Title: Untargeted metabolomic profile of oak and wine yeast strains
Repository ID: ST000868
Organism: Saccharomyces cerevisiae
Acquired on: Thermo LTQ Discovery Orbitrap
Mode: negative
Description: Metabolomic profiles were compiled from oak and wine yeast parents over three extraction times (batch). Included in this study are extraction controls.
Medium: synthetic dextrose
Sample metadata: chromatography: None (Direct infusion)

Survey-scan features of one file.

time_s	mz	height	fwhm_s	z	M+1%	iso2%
7	236.056	3.2e4	4	-	-	-
8	655.302	4.9e5	9	3	74	-
8	330.851	3.5e5	6	-	-	-
8	655.225	3.3e5	4	-	-	-
8	311.168	2.7e5	7	1	13	-
8	655.570	2.5e5	5	-	-	-
8	163.836	1.0e5	6	-	-	-
8	163.816	1.0e5	3	-	-	-
8	234.883	9.8e4	8	-	-	-
8	102.056	9.0e4	11	-	-	-
8	72.819	7.6e4	7	-	-	-
8	265.148	7.4e4	8	-	-	-
8	428.818	5.5e4	5	-	-	-
8	785.866	5.1e4	9	-	-	-
8	72.814	5.0e4	10	-	-	-
8	81.953	4.4e4	7	-	-	-
8	87.319	3.2e4	18	-	-	-
8	71.014	2.3e5	14	-	-	-
8	59.014	1.8e5	12	-	-	-
8	352.833	1.4e5	7	-	-	-
8	271.228	9.0e4	7	-	-	-
8	163.802	8.4e4	9	-	-	-
8	163.779	7.6e4	8	-	-	-
8	163.790	7.3e4	5	-	-	-
8	163.750	5.1e4	4	-	-	-
8	72.788	4.6e4	8	-	-	-
8	163.732	3.7e4	3	-	-	-
8	218.905	3.5e4	9	-	-	-
8	72.768	3.5e4	4	-	-	-
9	234.878	1.5e5	8	-	-	-
9	163.859	9.2e4	7	-	-	-
9	332.847	6.6e4	4	-	-	-
9	655.957	6.3e4	5	-	-	-
9	199.170	5.5e4	8	-	-	-
9	98.956	4.9e5	9	-	-	-
9	89.025	4.5e5	15	-	-	-
9	216.909	4.1e5	9	-	-	-
9	655.116	3.3e5	5	-	-	-
9	91.040	2.0e5	8	-	-	-
9	654.839	1.4e5	2	-	-	-
9	87.009	9.1e4	11	-	-	-
9	466.774	8.8e4	5	-	-	-
9	163.763	8.2e4	4	-	-	-
9	98.965	8.2e4	7	-	-	-
9	163.771	7.6e4	8	-	-	-
9	97.960	7.1e4	10	-	-	-
9	339.200	6.8e4	7	-	-	-
9	72.798	5.7e4	15	-	-	-
9	215.033	5.4e4	10	-	-	-
9	72.793	5.3e4	9	-	-	-
9	72.785	5.3e4	9	-	-	-
9	72.785	4.5e4	4	-	-	-
9	314.877	4.5e4	3	-	-	-
10	96.960	1.2e7	4	-	-	-
10	194.928	2.7e6	7	-	-	-
10	232.883	2.5e6	9	-	-	-
10	227.202	1.5e6	8	1	15	-
10	79.958	1.2e6	7	-	-	-
10	655.548	4.0e5	6	-	-	-
10	655.367	3.1e5	8	-	-	-
10	196.923	2.2e5	6	-	-	-
10	325.184	1.8e5	10	-	-	-
10	143.035	1.3e5	15	-	-	-
10	253.217	1.1e5	6	-	-	-
10	297.153	1.1e5	7	-	-	-
10	281.248	1.0e5	10	-	-	-
10	171.139	8.4e4	6	-	-	-
10	254.958	8.1e4	11	-	-	-
10	72.830	8.1e4	3	-	-	-
10	299.259	7.9e4	6	-	-	-
10	131.035	7.3e4	12	-	-	-
10	196.932	4.2e4	6	-	-	-
10	335.226	3.9e4	5	-	-	-
10	233.883	3.8e4	5	-	-	-
10	180.060	3.3e4	4	-	-	-
10	368.807	5.1e5	7	-	-	-
10	655.584	3.0e5	5	-	-	-
10	119.035	1.5e5	13	-	-	-
10	504.729	1.3e5	6	-	-	-
10	370.804	1.0e5	8	-	-	-
10	163.864	7.7e4	3	-	-	-
10	488.754	6.5e4	6	-	-	-
10	656.328	3.4e4	5	-	-	-
11	78.959	1.2e5	13	-	-	-
11	130.088	4.8e4	5	-	-	-
11	326.542	3.4e4	4	-	-	-
11	655.520	2.7e5	8	3	127	-
11	163.989	6.0e4	3	-	-	-
11	72.823	5.0e4	15	-	-	-
11	163.999	5.0e4	6	-	-	-
12	655.710	4.8e5	3	-	-	-
12	655.780	3.3e5	4	-	-	-
12	163.926	1.1e5	10	-	-	-
12	163.946	1.0e5	6	-	-	-
12	72.853	9.2e4	9	-	-	-
12	72.862	6.8e4	7	-	-	-
12	72.867	6.5e4	4	-	-	-
12	72.872	5.9e4	4	-	-	-
12	72.849	5.9e4	5	-	-	-
12	434.928	3.9e4	10	-	-	-
